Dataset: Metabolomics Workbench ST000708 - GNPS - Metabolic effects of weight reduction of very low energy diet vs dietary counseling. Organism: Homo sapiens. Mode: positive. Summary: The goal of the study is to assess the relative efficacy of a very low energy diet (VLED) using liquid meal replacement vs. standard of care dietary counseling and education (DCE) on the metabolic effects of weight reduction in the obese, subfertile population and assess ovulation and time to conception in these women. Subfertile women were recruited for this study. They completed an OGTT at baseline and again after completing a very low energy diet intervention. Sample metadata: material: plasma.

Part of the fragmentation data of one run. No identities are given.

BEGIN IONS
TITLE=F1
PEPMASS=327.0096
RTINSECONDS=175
77.0407 12
80.9728 9
98.9848 100
152.0630 12
153.0656 9
155.0890 3
174.9921 42
215.0251 6
215.0379 3
229.1087 8
233.0210 1
233.0369 9
251.0020 53
251.0214 10
267.2661 2
310.1967 1
327.0133 68
END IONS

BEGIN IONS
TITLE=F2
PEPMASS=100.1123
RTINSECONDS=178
53.0426 3
54.8930 1
55.0579 96
55.0801 1
58.0334 3
58.0412 2
58.0674 18
71.9563 1
83.0877 91
100.1139 100
END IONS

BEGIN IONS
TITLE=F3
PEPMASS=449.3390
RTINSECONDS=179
59.0631 41
102.1250 1
211.1396 1
225.0535 1
307.2600 3
348.1917 2
361.2608 1
367.2820 6
389.2509 6
389.2750 1
405.2277 1
407.2568 4
413.3242 1
414.3104 1
431.3493 2
431.4017 3
432.3640 1
449.3433 100
END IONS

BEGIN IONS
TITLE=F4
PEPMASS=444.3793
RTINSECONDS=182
59.0634 33
71.0851 1
121.0641 1
165.0867 1
184.0725 3
184.0854 1
185.1053 2
185.1210 4
309.2099 3
310.1927 1
310.2165 15
311.2974 2
315.1769 7
315.2616 1
323.2284 18
324.2280 68
324.2502 2
324.2582 3
345.3531 2
367.3277 1
381.3634 4
381.3786 5
383.2411 6
384.2502 18
384.2780 11
395.3141 5
409.3395 4
409.3930 2
427.2982 5
427.3201 4
427.3528 2
427.3649 2
427.3841 7
444.3810 100
END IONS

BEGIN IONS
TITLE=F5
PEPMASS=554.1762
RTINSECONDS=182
73.0491 3
190.9998 2
207.0265 9
207.0431 2
207.0562 1
223.0618 23
266.9970 19
281.0516 18
281.0648 13
297.0809 6
339.0490 2
341.0297 3
355.0677 51
355.0937 1
355.1021 2
371.1022 100
371.1443 2
494.2234 7
494.4289 2
519.1412 10
519.4749 3
536.4921 2
537.1460 16
END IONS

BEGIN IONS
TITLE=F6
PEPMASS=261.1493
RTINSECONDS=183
54.9887 5
56.9688 5
81.0382 5
98.9758 100
99.9777 26
136.0415 7
140.0030 23
140.9615 3
141.0039 22
141.0168 8
141.0368 8
150.0772 2
159.0082 7
159.0325 28
159.9940 4
160.0056 6
160.0371 45
191.0789 10
200.0562 12
200.9336 6
201.0635 25
201.0917 6
205.1055 17
219.0835 21
220.0528 6
226.1550 11
243.1243 9
243.2134 7
END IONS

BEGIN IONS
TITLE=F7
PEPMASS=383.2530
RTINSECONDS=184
309.2079 2
323.2244 100
341.2383 2
365.3227 1
383.2531 30
END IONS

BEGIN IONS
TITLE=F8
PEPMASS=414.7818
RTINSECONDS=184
67.0548 2
86.0929 1
125.0018 8
144.0812 1
157.1131 2
163.0146 2
164.0678 1
166.0671 2
167.0726 1
184.0720 44
185.0817 6
200.1081 1
240.1087 1
306.1849 2
313.2654 6
332.2265 5
367.2859 10
405.7736 3
407.2620 3
414.7840 100
END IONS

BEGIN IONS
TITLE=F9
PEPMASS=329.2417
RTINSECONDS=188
55.0553 1
69.0723 1
80.9752 1
98.9841 34
124.0761 1
174.9922 17
176.9915 6
228.0971 1
251.0020 10
252.9979 15
329.2431 100
END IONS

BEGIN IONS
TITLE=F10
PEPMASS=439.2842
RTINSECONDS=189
149.0475 2
184.0784 2
324.1810 3
329.2323 3
336.1907 4
336.2106 2
337.1339 2
338.2008 100
379.2380 21
397.2271 3
398.2094 3
398.2559 6
439.2863 18
END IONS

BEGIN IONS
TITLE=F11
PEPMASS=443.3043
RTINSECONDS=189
309.2096 39
322.2499 1
323.2260 100
325.2365 1
341.2314 2
341.2485 2
383.2491 23
426.3003 1
443.3043 4
END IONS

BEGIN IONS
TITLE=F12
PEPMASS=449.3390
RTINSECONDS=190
59.0621 47
104.9959 7
307.2392 3
315.2292 10
329.2336 2
367.2848 100
389.2279 2
389.2602 53
419.2635 8
431.3641 2
END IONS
